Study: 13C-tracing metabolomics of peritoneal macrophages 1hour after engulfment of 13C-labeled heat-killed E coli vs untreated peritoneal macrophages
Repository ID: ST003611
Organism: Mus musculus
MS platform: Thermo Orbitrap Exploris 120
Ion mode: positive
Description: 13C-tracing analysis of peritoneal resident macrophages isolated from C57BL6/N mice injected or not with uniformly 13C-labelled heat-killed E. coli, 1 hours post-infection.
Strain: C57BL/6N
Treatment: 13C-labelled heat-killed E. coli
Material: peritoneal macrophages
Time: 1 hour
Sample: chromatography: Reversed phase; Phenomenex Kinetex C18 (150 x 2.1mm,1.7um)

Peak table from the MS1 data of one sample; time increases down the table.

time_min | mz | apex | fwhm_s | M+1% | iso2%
1.41 | 145.035 | 9.5e4 | 61 | - | -
1.41 | 125.986 | 3.3e5 | 60 | - | -
1.41 | 114.972 | 1.8e5 | 50 | - | -
1.41 | 121.065 | 1.6e5 | 56 | - | -
1.43 | 159.969 | 6.8e5 | 60 | - | -
1.43 | 183.988 | 8.7e4 | 58 | - | -
1.43 | 176.972 | 6.3e5 | 44 | - | -
1.43 | 202.078 | 1.1e6 | 24 | - | -
1.43 | 139.963 | 8.6e4 | 56 | - | -
1.45 | 97.515 | 5.3e5 | 28 | - | -
1.45 | 82.537 | 1.2e6 | 4 | - | -
1.46 | 161.970 | 6.2e4 | 58 | - | -
1.47 | 276.897 | 6.6e4 | 37 | - | -
1.49 | 113.964 | 1.2e6 | 4 | - | -
1.50 | 130.905 | 7.0e4 | 59 | - | -
1.50 | 219.134 | 2.2e5 | 9 | - | -
1.51 | 254.949 | 6.3e4 | 39 | - | -
1.51 | 90.009 | 2.2e5 | 36 | - | -
1.52 | 141.959 | 1.3e6 | 61 | - | -
1.52 | 200.972 | 2.0e5 | 59 | - | -
1.52 | 162.998 | 7.2e4 | 34 | - | -
1.53 | 83.038 | 1.0e5 | 5 | - | -
1.55 | 140.962 | 5.9e4 | 51 | - | -
1.57 | 304.892 | 6.2e4 | 32 | - | -
1.59 | 131.904 | 7.9e4 | 59 | - | -
1.59 | 159.962 | 6.2e4 | 39 | - | -
1.61 | 186.956 | 9.1e5 | 42 | - | -
1.61 | 74.096 | 1.5e5 | 47 | - | -
1.61 | 202.078 | 1.0e6 | 4 | - | -
1.62 | 83.039 | 6.2e4 | 10 | - | -
1.63 | 260.161 | 6.7e4 | 6 | - | -
1.64 | 204.967 | 1.4e5 | 35 | - | -
1.64 | 184.961 | 6.0e4 | 35 | - | -
1.64 | 303.884 | 5.7e4 | 31 | - | -
1.64 | 199.988 | 3.3e5 | 44 | - | -
1.64 | 194.118 | 2.9e5 | 2 | - | -
1.64 | 119.528 | 6.2e4 | 58 | - | -
1.65 | 91.028 | 1.6e5 | 7 | - | -
1.65 | 720.389 | 5.7e5 | 1 | - | -
1.65 | 719.385 | 2.5e5 | 1 | 140 | -
1.65 | 718.884 | 1.3e5 | 1 | - | -
1.65 | 210.112 | 1.0e5 | 2 | - | -
1.65 | 498.568 | 6.7e4 | 1 | - | -
1.65 | 718.382 | 6.1e4 | 1 | - | -
1.66 | 756.409 | 3.6e5 | 1 | 125 | -
1.66 | 755.907 | 2.0e5 | 1 | - | -
1.66 | 755.406 | 1.2e5 | 1 | - | -
1.66 | 485.238 | 1.1e5 | 1 | - | -
1.66 | 754.904 | 7.2e4 | 1 | - | -
1.66 | 522.915 | 6.8e4 | 1 | - | -
1.66 | 132.102 | 6.8e4 | 3 | - | -
1.66 | 783.368 | 5.7e4 | 1 | - | -
1.66 | 223.108 | 5.3e5 | 2 | 10 | -
1.66 | 203.139 | 4.3e5 | 4 | 9 | -
1.66 | 237.123 | 2.0e5 | 2 | 13 | -
1.66 | 173.078 | 1.4e5 | 2 | - | -
1.66 | 281.150 | 7.7e4 | 2 | - | -
1.66 | 196.097 | 6.8e4 | 2 | - | -
1.66 | 189.123 | 1.2e5 | 2 | - | -
1.67 | 233.150 | 4.4e5 | 2 | 8 | -
1.67 | 249.127 | 6.4e4 | 1 | - | -
1.67 | 139.574 | 1.3e6 | 1 | - | -
1.67 | 278.140 | 3.9e5 | 1 | - | -
1.68 | 247.129 | 3.0e5 | 2 | - | -
1.68 | 256.850 | 1.1e5 | 1 | - | -
1.68 | 243.183 | 1.0e5 | 1 | - | -
1.68 | 286.176 | 6.1e4 | 1 | - | -
1.68 | 227.983 | 5.6e4 | 31 | - | -
1.68 | 261.144 | 2.8e5 | 2 | - | -
1.68 | 243.134 | 1.7e5 | 1 | - | -
1.68 | 166.086 | 9.2e4 | 2 | - | -
1.69 | 681.069 | 8.6e5 | 1 | - | -
1.69 | 681.212 | 8.1e5 | 1 | - | -
1.69 | 794.413 | 8.1e5 | 1 | - | -
1.69 | 646.627 | 7.2e5 | 1 | - | -
1.69 | 646.484 | 6.4e5 | 1 | - | -
1.69 | 681.356 | 5.8e5 | 1 | - | -
1.69 | 680.926 | 5.8e5 | 1 | - | -
1.69 | 646.914 | 5.4e5 | 1 | - | -
1.69 | 794.246 | 5.0e5 | 1 | 144 | -
1.69 | 754.230 | 4.9e5 | 1 | - | -
1.69 | 679.211 | 4.6e5 | 1 | - | -
1.69 | 565.924 | 4.3e5 | 1 | - | -
1.69 | 754.063 | 4.2e5 | 1 | 112 | -
1.69 | 566.050 | 4.1e5 | 1 | - | -
1.69 | 678.924 | 4.0e5 | 1 | - | -
1.69 | 794.747 | 3.9e5 | 1 | - | -
1.69 | 681.499 | 3.8e5 | 1 | - | -
1.69 | 662.775 | 3.6e5 | 1 | - | -
1.69 | 596.062 | 3.5e5 | 1 | - | -
1.69 | 565.799 | 3.5e5 | 1 | - | -
1.69 | 217.105 | 3.4e5 | 1 | - | -
1.69 | 596.187 | 3.1e5 | 1 | - | -
1.69 | 566.175 | 3.1e5 | 1 | - | -
1.69 | 646.341 | 2.5e5 | 1 | - | -
1.69 | 647.057 | 2.3e5 | 1 | - | -
1.69 | 773.070 | 2.3e5 | 1 | 72 | -
1.69 | 680.782 | 2.2e5 | 1 | - | -
1.69 | 792.578 | 2.0e5 | 1 | - | -
1.69 | 663.061 | 1.8e5 | 1 | - | -
